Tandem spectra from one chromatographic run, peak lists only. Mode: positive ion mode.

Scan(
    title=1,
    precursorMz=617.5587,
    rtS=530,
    ions=[(59.0621,1838),(147.1169,303),(231.1654,474),(369.3519,3617),(370.3528,5762),(499.1435,1115),(530.4711,1868),(558.1419,442),(558.1702,2014),(600.4170,306),(600.4879,459),(600.5467,459),(617.5507,9999)]
)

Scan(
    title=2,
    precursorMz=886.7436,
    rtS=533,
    ions=[(571.4667,360),(573.4855,668),(575.4969,701),(595.4678,1006),(597.4819,620),(833.7176,336),(851.7093,9999),(886.7368,5849)]
)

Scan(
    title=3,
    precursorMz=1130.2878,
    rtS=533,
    ions=[(266.9965,107),(281.0509,260),(285.0125,50),(341.0147,217),(355.0687,1210),(359.0226,113),(371.1010,1479),(400.9749,53),(415.0431,81),(429.0864,696),(445.1198,749),(503.0938,134),(503.1140,58),(519.1396,181),(1113.2831,88),(1130.2837,9999)]
)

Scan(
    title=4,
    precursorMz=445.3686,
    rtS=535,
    ions=[(59.0655,641),(137.0584,977),(195.0378,874),(195.0462,291),(202.9692,892),(251.1308,1322),(296.9959,719),(317.0094,371),(417.3643,2131),(427.3327,431),(445.3702,9999)]
)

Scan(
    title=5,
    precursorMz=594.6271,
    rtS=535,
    ions=[(59.0634,1050),(59.0740,394),(254.2874,2043),(355.0686,322),(576.6089,820),(577.5611,1437),(577.5956,1643),(594.6311,9999)]
)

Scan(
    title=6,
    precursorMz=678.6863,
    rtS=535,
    ions=[(59.0640,1017),(135.1165,189),(175.1454,288),(179.1805,218),(205.1930,233),(229.1974,329),(264.2723,177),(367.3217,417),(369.3539,4504),(379.3676,317),(383.3307,319),(620.6235,271),(642.6474,138),(643.5533,1900),(643.6066,827),(660.6478,2025),(660.6717,698),(660.7167,1047),(678.6838,9999)]
)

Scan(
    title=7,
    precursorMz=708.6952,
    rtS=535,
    ions=[(59.0638,1874),(264.2697,161),(409.3286,173),(411.3456,812),(437.3604,152),(463.3757,217),(465.3914,76),(491.4078,701),(519.4397,687),(521.4554,97),(547.4722,330),(575.5016,100),(632.6295,537),(650.6464,150),(690.6674,75),(706.4175,76),(708.6925,9999)]
)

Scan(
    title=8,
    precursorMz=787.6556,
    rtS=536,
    ions=[(59.0629,536),(116.9720,208),(184.0727,4635),(185.0746,169),(217.0101,189),(580.5349,155),(647.5683,245),(727.5138,867),(770.5392,1070),(787.6475,9999)]
)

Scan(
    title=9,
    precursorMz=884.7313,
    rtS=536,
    ions=[(179.1431,54),(184.0736,583),(187.1516,56),(523.4673,116),(547.4736,222),(549.4631,71),(549.4806,294),(563.4545,96),(569.4432,315),(571.4777,170),(573.4800,387),(573.5106,170),(575.5013,183),(585.4179,74),(585.4496,312),(587.4595,1550),(589.4791,555),(593.4528,74),(597.4789,174),(599.5047,1039),(601.5262,311),(611.4636,100),(613.4688,327),(615.4922,76),(621.4606,152),(695.5656,54),(695.5917,188),(824.5146,58),(849.6926,1759),(867.6876,1023),(867.7146,519),(884.7294,9999)]
)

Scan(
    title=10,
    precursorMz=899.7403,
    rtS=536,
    ions=[(59.0627,2440),(116.9656,1131),(184.0743,3194),(195.0342,3471),(250.1789,1655),(250.1968,1655),(672.6141,2714),(704.6529,694),(795.5512,1476),(837.5435,2271),(838.1340,3028),(839.4358,758),(839.5156,3788),(839.5701,3411),(864.7032,9999)]
)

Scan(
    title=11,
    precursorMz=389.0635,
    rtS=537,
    ions=[(116.9685,3166),(134.9787,445),(195.0363,9999),(371.0556,2218),(389.0665,847)]
)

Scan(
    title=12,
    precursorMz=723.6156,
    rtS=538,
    ions=[(59.0672,628),(370.3577,908),(454.2330,503),(580.3750,853),(608.5681,1019),(663.4574,2885),(706.5039,9999)]
)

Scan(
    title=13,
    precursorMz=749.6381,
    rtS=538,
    ions=[(59.0634,1925),(264.2728,4528),(432.3429,5171),(433.3540,6198),(433.3816,661),(450.3686,3775),(451.3640,3006),(614.5931,1260),(614.6247,472),(632.6274,9999),(632.6584,3264),(650.6049,972),(650.6703,1458),(671.6001,988)]
)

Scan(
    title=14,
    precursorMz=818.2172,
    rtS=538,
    ions=[(184.0716,126),(221.0850,415),(221.0907,138),(281.0495,1015),(283.0204,235),(295.1096,160),(299.0673,322),(341.0215,516),(355.0704,3471),(359.0293,265),(415.0286,190),(415.0515,190),(429.0852,434),(503.0992,679),(577.1237,336),(818.2208,9999)]
)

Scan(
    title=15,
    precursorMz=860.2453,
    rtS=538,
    ions=[(59.0648,896),(184.0730,9999),(185.0767,1190),(825.6838,1676),(842.6852,1692)]
)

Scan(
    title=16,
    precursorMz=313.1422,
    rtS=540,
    ions=[(62.9810,409),(91.0566,8080),(105.0337,660),(144.9849,621),(149.0231,9999),(205.0895,554),(226.9882,1164),(313.1405,3193)]
)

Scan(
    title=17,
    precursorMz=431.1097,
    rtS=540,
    ions=[(116.9696,1709),(134.9766,483),(195.0353,6235),(237.0824,9999)]
)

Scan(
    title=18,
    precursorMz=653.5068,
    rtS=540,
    ions=[(243.1405,887),(264.2657,1053),(265.2704,1423),(266.2726,822),(266.2878,157),(277.2059,160),(283.2769,565),(291.2620,410),(348.2928,1241),(433.3653,400),(511.3704,2015),(511.4032,217),(567.4482,686),(617.6247,477),(633.6313,363),(634.6394,2937),(635.6123,787),(635.6388,4045),(635.6602,890),(653.5063,9999)]
)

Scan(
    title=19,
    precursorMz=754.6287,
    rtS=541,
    ions=[(672.6232,9999),(694.6021,426),(713.3818,1677),(754.6198,2734)]
)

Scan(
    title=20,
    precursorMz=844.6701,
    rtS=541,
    ions=[(116.9690,589),(184.0722,240),(195.0354,7992),(545.4487,248),(549.4833,601),(571.4761,254),(599.4954,390),(632.6169,289),(786.5831,471),(827.7128,2531),(844.6646,9999)]
)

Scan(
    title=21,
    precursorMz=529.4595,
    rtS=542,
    ions=[(57.0718,211),(107.0500,64),(147.0469,75),(161.1014,197),(163.1070,218),(165.0553,350),(167.0732,281),(171.1162,122),(183.1119,378),(203.1043,199),(205.1255,178),(213.1595,136),(217.0166,228),(217.1538,91),(219.1735,1400),(221.1186,161),(233.1952,426),(235.1697,1240),(259.1693,321),(259.1846,150),(277.1786,206),(335.1218,57),(335.1327,170),(417.3462,127),(469.0589,67),(473.4070,202),(487.4521,1472),(512.3875,140),(529.4578,9999)]
)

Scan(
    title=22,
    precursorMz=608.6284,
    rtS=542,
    ions=[(268.2991,1739),(286.3099,220),(340.3539,2173),(340.3763,240),(371.0590,500),(548.2242,608),(573.4726,778),(590.6163,4216),(590.6385,1105),(591.5351,632),(591.6003,790),(591.6251,316),(608.6270,9999)]
)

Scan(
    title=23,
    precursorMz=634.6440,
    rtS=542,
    ions=[(264.2627,90),(265.2697,89),(266.2842,1606),(268.3004,507),(284.2966,273),(368.3886,581),(616.5886,86),(616.6357,2849),(617.5449,86),(634.6471,9999)]
)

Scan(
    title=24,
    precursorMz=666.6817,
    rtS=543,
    ions=[(59.0659,707),(278.2783,1058),(279.2880,2297),(280.2964,1169),(369.3470,492),(441.2873,538),(630.6552,750),(647.4623,4428),(648.6542,9999),(649.5604,435)]
)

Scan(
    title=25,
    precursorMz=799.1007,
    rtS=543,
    ions=[(217.0182,5327),(411.0466,9999),(587.0522,300),(605.0714,3513),(799.1014,2014)]
)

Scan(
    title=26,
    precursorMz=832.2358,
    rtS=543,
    ions=[(147.0658,202),(207.0335,229),(221.0849,1249),(266.9994,384),(281.0521,2031),(295.1040,302),(299.0615,474),(326.9657,196),(341.0186,878),(355.0699,5707),(400.9837,286),(415.0371,971),(429.0885,1360),(489.0549,250),(503.1066,1300),(577.1252,712),(815.2063,438),(829.5667,219),(832.2353,9999)]
)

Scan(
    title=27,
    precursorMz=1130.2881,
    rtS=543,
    ions=[(223.0639,82),(266.9983,140),(281.0516,389),(297.0828,122),(299.0618,89),(341.0172,467),(355.0699,1568),(359.0294,93),(371.1017,2290),(415.0352,97),(429.0883,1097),(445.1194,1638),(503.1050,281),(519.1383,341),(1130.2858,9999)]
)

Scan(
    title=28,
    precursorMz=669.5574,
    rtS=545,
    ions=[(135.1162,287),(147.1157,509),(161.1312,515),(189.1681,315),(215.1752,259),(219.2061,417),(243.2191,247),(247.2366,673),(278.2821,351),(301.2144,738),(367.3360,456),(369.3498,8232),(669.5576,9999)]
)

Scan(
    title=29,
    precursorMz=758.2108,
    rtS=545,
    ions=[(59.0639,109),(184.0737,443),(207.0347,123),(221.0859,293),(281.0500,1667),(299.0620,639),(324.9805,102),(341.0155,716),(355.0697,830),(355.0878,107),(359.0269,242),(359.0407,108),(415.0204,116),(415.0352,550),(429.0817,748),(503.1036,1075),(503.1365,255),(575.4810,341),(575.5165,204),(613.8874,1499),(614.8918,282),(675.6354,665),(741.1976,155),(752.8466,156),(758.2183,9999)]
)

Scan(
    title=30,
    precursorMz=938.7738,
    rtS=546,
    ions=[(573.4812,367),(575.4982,950),(576.5061,584),(577.5073,618),(599.4959,934),(601.5145,1926),(621.4844,513),(623.5004,732),(647.4996,798),(885.7291,385),(903.7322,9999),(920.7725,441),(938.7640,9423)]
)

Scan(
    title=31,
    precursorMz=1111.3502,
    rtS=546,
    ions=[(59.0641,1582),(281.0487,2208),(342.0164,305),(355.0641,3413),(356.0745,932),(371.0884,635),(833.2401,1426),(1078.2371,6799),(1094.2574,1090),(1094.3018,9999)]
)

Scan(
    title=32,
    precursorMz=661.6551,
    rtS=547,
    ions=[(346.3343,912),(360.3503,1003),(626.6103,9999),(644.6182,339),(661.6508,1068)]
)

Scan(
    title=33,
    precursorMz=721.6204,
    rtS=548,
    ions=[(59.0637,1391),(369.3436,92),(370.3632,102),(451.2190,356),(580.5549,58),(606.5298,59),(653.6667,76),(686.6213,255),(686.6501,297),(721.6193,9999)]
)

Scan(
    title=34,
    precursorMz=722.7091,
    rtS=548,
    ions=[(59.0641,1916),(264.2733,61),(278.2822,70),(369.3555,190),(423.3570,103),(425.3600,349),(437.3658,120),(449.3705,70),(451.3680,63),(463.3806,253),(465.3937,81),(477.3929,139),(491.4106,99),(505.4252,201),(519.4332,107),(521.4580,60),(533.4564,126),(547.4694,164),(561.4814,206),(575.5110,179),(607.5570,190),(646.6359,241),(646.6609,69),(664.6609,111),(686.6849,74),(687.5932,79),(704.6867,209),(705.5707,60),(720.3557,60),(720.3981,109),(722.7070,9999)]
)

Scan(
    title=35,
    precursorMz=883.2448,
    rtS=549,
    ions=[(69.0475,1043),(195.0373,95),(217.0188,50),(219.2303,50),(281.0515,114),(283.0526,57),(357.0600,64),(372.0999,99),(600.4833,209),(654.6846,174),(822.6736,98),(883.2434,9999)]
)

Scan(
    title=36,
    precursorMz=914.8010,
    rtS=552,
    ions=[(597.4836,1335),(599.5002,710),(601.5164,834),(861.7316,330),(879.7388,9999)]
)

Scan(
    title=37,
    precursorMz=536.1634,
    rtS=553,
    ions=[(147.0690,2269),(149.0387,1999),(207.0309,337),(281.0501,9999),(299.0587,405),(326.9773,423),(341.0195,5400),(415.0370,953),(503.0997,4721),(519.1438,1066),(536.1661,9672)]
)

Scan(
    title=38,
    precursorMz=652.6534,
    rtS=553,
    ions=[(266.2830,457),(284.2961,1312),(302.3057,1077),(368.3936,561),(369.3508,471),(616.6356,117),(634.6456,3405),(635.3884,143),(652.6557,9999)]
)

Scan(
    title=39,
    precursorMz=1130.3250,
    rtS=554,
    ions=[(207.0319,82),(221.0833,81),(223.0700,54),(266.9963,88),(281.0512,217),(297.0857,93),(299.0553,58),(341.0161,303),(355.0697,1289),(371.1004,1315),(415.0414,85),(429.0869,852),(430.0845,81),(431.0938,83),(445.1150,904),(503.1147,316),(519.1384,175),(1113.3634,69),(1126.7206,70),(1130.3138,9999)]
)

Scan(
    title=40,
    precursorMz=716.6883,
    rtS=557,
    ions=[(59.0636,4443),(716.6877,9999)]
)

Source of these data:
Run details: method: positive ion mode; run type: pooled QC
Dataset: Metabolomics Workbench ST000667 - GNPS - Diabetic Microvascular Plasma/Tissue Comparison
